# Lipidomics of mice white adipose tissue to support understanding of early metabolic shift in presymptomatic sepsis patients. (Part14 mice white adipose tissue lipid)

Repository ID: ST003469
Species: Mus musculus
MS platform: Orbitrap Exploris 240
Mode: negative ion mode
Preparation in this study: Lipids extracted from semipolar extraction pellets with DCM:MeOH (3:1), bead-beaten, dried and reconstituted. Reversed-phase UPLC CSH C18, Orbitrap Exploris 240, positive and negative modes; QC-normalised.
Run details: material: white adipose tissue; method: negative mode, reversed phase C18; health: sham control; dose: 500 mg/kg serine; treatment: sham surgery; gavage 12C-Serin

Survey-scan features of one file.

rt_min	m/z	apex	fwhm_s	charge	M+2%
5.60	299.002	1.9e5	79	-	-
5.60	305.936	1.3e5	48	-	-
5.60	789.144	1.2e5	5	1	46
5.60	902.112	1.0e5	7	1	54
5.60	891.008	1.0e5	5	1	107
5.60	901.038	9.5e4	5	1	62
5.61	876.038	1.4e5	5	1	-
5.63	242.898	9.1e4	75	-	-
5.64	349.944	8.9e4	46	-	-
5.67	207.837	5.8e5	78	-	-
5.67	261.892	2.2e5	78	-	-
5.71	1009.124	2.5e5	7	1	78
5.71	1038.078	1.6e5	6	1	81
5.71	1007.148	1.1e5	9	1	-
5.71	931.130	7.6e4	6	1	-
5.72	1030.047	5.7e5	6	1	45
5.72	1028.049	4.8e5	7	1	-
5.72	893.155	4.1e5	9	1	75
5.72	1020.018	3.0e5	7	1	58
5.72	1018.020	2.6e5	7	1	-
5.72	930.132	7.8e4	5	-	-
5.73	204.974	1.2e5	78	-	-
5.73	956.154	8.7e4	6	1	88
5.74	228.846	8.0e4	76	-	-
5.77	760.492	1.1e5	5	1	-
5.79	848.040	4.4e5	5	1	79
5.79	829.980	3.4e5	5	1	54
5.79	870.001	1.9e5	6	1	41
5.79	868.003	1.5e5	6	1	-
5.79	789.145	7.8e4	6	1	62
5.80	829.115	4.8e5	5	1	57
5.80	937.999	1.1e5	5	1	74
5.80	882.059	9.9e4	10	1	-
5.80	858.068	9.7e4	5	1	40
5.80	862.095	7.7e4	7	1	89
5.81	827.982	2.3e5	7	1	-
5.81	817.157	8.8e4	7	1	65
5.82	944.020	1.5e5	5	1	58
5.82	864.163	1.0e5	5	1	38
5.82	943.024	8.3e4	5	-	-
5.83	863.162	1.1e5	6	-	-
5.83	952.051	1.0e5	6	1	109
5.83	942.024	8.5e4	5	-	-
5.88	1020.018	5.9e5	6	1	55
5.88	1009.124	4.9e5	7	1	68
5.88	1018.020	4.4e5	6	1	-
5.88	803.105	3.7e5	7	1	66
5.90	1038.078	2.7e5	6	1	84
5.90	1007.148	1.9e5	7	1	-
5.90	956.151	1.9e5	6	1	69
5.90	929.132	1.6e5	6	1	99
5.92	788.073	4.5e5	6	1	74
5.92	770.013	4.3e5	6	1	63
5.92	768.016	2.9e5	6	1	-
5.92	798.102	1.1e5	5	1	38
5.93	769.148	6.5e5	6	1	40
5.97	939.161	8.3e4	7	-	-
5.98	273.827	1.0e5	63	-	-
5.98	940.162	8.6e4	7	1	-
5.98	572.213	8.2e4	5	-	-
5.99	205.840	6.3e5	77	-	-
5.99	231.917	1.9e5	76	-	-
5.99	229.874	1.8e5	78	-	-
5.99	201.802	1.1e5	69	-	-
5.99	220.814	1.0e5	11	-	-
5.99	225.799	1.0e5	3	-	-
5.99	212.911	9.4e4	5	-	-
5.99	218.817	8.3e4	76	-	-
6.01	303.939	1.9e5	77	-	-
6.01	894.084	1.3e5	11	-	-
6.01	313.968	1.1e5	78	-	-
6.02	888.061	3.8e5	6	-	-
6.02	831.112	1.1e5	5	1	84
6.02	876.040	1.1e5	7	1	-
6.02	893.086	1.0e5	10	-	-
6.02	904.980	1.0e5	5	-	-
6.02	903.981	1.0e5	6	-	-
6.03	806.135	4.6e5	6	1	50
6.03	889.061	3.7e5	6	1	30
6.03	866.008	1.7e5	5	1	-
6.03	905.978	1.5e5	6	1	72
6.03	891.009	1.2e5	5	-	-
6.03	892.010	1.2e5	5	-	-
6.03	914.009	1.1e5	4	1	85
6.04	893.007	1.2e5	5	1	50
6.04	297.869	1.0e5	75	-	-
6.06	800.544	2.1e5	12	1	-
6.06	219.892	1.6e5	77	-	-
6.06	955.120	7.6e4	8	-	-
6.13	864.071	6.7e5	5	1	80
6.13	846.011	5.1e5	4	1	50
6.13	844.013	3.5e5	4	1	-
6.13	817.151	1.5e5	5	1	58
6.13	880.120	1.2e5	3	1	-
6.13	870.093	1.1e5	2	-	-
6.13	876.099	9.5e4	3	-	-
6.13	838.012	8.9e4	3	-	-
6.14	874.100	2.4e5	4	-	-
6.14	878.124	1.2e5	4	-	-
6.14	840.009	7.9e4	3	-	-
6.15	746.168	4.7e5	5	-	-
6.15	747.168	3.8e5	5	1	-
6.16	992.050	6.4e5	12	1	-
6.16	996.046	5.9e5	12	1	-
6.16	980.076	3.2e5	12	-	-
6.16	786.508	1.4e5	4	-	-
6.17	719.148	4.2e5	6	1	82
6.17	982.078	2.6e5	10	1	-
6.17	1036.088	2.5e5	10	-	-
6.17	1034.090	2.3e5	9	-	-
6.17	992.187	2.0e5	9	-	-
6.17	997.162	1.7e5	7	-	-
6.17	321.904	1.1e5	84	-	-
6.17	1010.112	1.0e5	3	-	-
6.18	1017.085	4.8e5	9	-	-
6.18	593.122	4.5e5	5	-	-
6.18	946.204	3.8e5	7	-	-
6.18	828.562	3.8e5	5	1	-
6.18	595.121	2.0e5	5	-	-
6.18	294.885	1.4e5	41	-	-
6.18	850.561	1.4e5	6	-	-
6.18	730.135	1.3e5	4	-	-
6.19	203.082	3.1e5	8	-	-
6.19	921.105	2.2e5	8	-	-
6.19	989.210	1.8e5	8	-	-
6.19	924.104	1.4e5	7	-	-
6.19	421.226	1.2e5	5	-	-
6.20	991.190	3.2e5	6	-	-
6.20	965.108	2.8e5	9	-	-
6.20	960.136	2.7e5	6	1	67
6.20	921.180	2.6e5	7	1	-
6.20	974.137	2.5e5	7	1	-
6.20	933.132	2.4e5	8	-	-
6.20	1015.165	1.8e5	9	-	-
6.21	945.202	6.4e5	6	-	-
6.21	203.074	3.5e5	8	-	-
6.21	902.215	2.7e5	6	-	-
6.21	919.182	2.2e5	5	-	-
6.21	991.108	2.2e5	5	-	-
6.21	990.109	1.8e5	7	-	-
6.21	227.493	1.8e5	8	-	-
6.21	959.135	1.5e5	4	-	-
6.21	984.081	1.3e5	9	1	-
6.21	993.113	1.2e5	9	-	-
6.22	893.155	5.8e5	5	1	75
6.22	1016.086	5.4e5	8	-	-
6.22	1026.113	3.7e5	7	1	73
6.22	923.103	2.5e5	6	-	-
6.22	932.134	2.3e5	7	-	-
6.22	320.886	2.2e5	11	-	-
6.22	1045.120	2.2e5	6	1	-
6.22	953.120	1.8e5	6	-	-
6.22	911.194	1.7e5	6	-	-
6.22	998.159	1.4e5	8	-	-
6.22	1037.088	1.3e5	8	-	-
6.22	1004.086	1.3e5	7	-	-
6.24	953.176	3.9e5	8	-	-
6.24	954.077	3.8e5	9	1	-
6.24	939.159	2.9e5	8	1	81
6.24	931.134	2.3e5	6	-	-
6.24	922.106	2.0e5	7	-	-
6.24	201.071	1.9e5	8	-	-
6.24	912.194	1.9e5	5	1	-
6.24	1044.119	1.8e5	8	-	-
6.24	993.185	1.6e5	7	-	-
6.24	1017.158	1.6e5	8	-	-
6.25	964.110	3.6e5	9	-	-
6.25	989.108	2.2e5	8	-	-
6.25	1035.090	2.0e5	10	-	-
6.25	990.206	1.9e5	8	-	-
6.25	576.862	1.4e5	8	-	-
6.25	1016.159	1.2e5	5	-	-
6.26	1018.086	4.8e5	10	1	-
6.26	979.077	3.8e5	10	-	-
6.26	999.161	1.5e5	8	-	-
6.26	1000.088	1.2e5	5	-	-
6.26	920.184	1.1e5	3	-	-
6.27	995.048	6.0e5	12	-	-
6.27	981.077	3.9e5	12	-	-
6.27	998.043	2.7e5	12	-	-
6.32	778.044	2.5e5	5	1	-
6.32	769.148	2.1e5	6	-	-
6.32	770.149	1.7e5	5	-	-
6.32	768.015	1.2e5	5	-	-
6.32	770.013	9.0e4	5	-	-
6.33	780.043	2.9e5	5	1	39
6.33	832.119	1.6e5	8	-	-
6.33	788.073	1.5e5	6	1	93
6.34	887.054	1.4e5	8	-	-
6.34	743.145	1.1e5	8	-	-
6.34	835.116	1.1e5	8	-	-
6.34	878.077	9.0e4	6	-	-
6.34	377.273	8.0e4	12	-	-
6.34	896.083	7.8e4	6	-	-
6.34	868.131	7.7e4	5	-	-
6.36	806.041	4.2e5	6	1	-
6.36	816.070	3.5e5	6	1	-
6.36	771.146	2.1e5	8	1	85
6.36	523.081	1.9e5	6	-	-
6.36	843.149	1.0e5	5	-	-
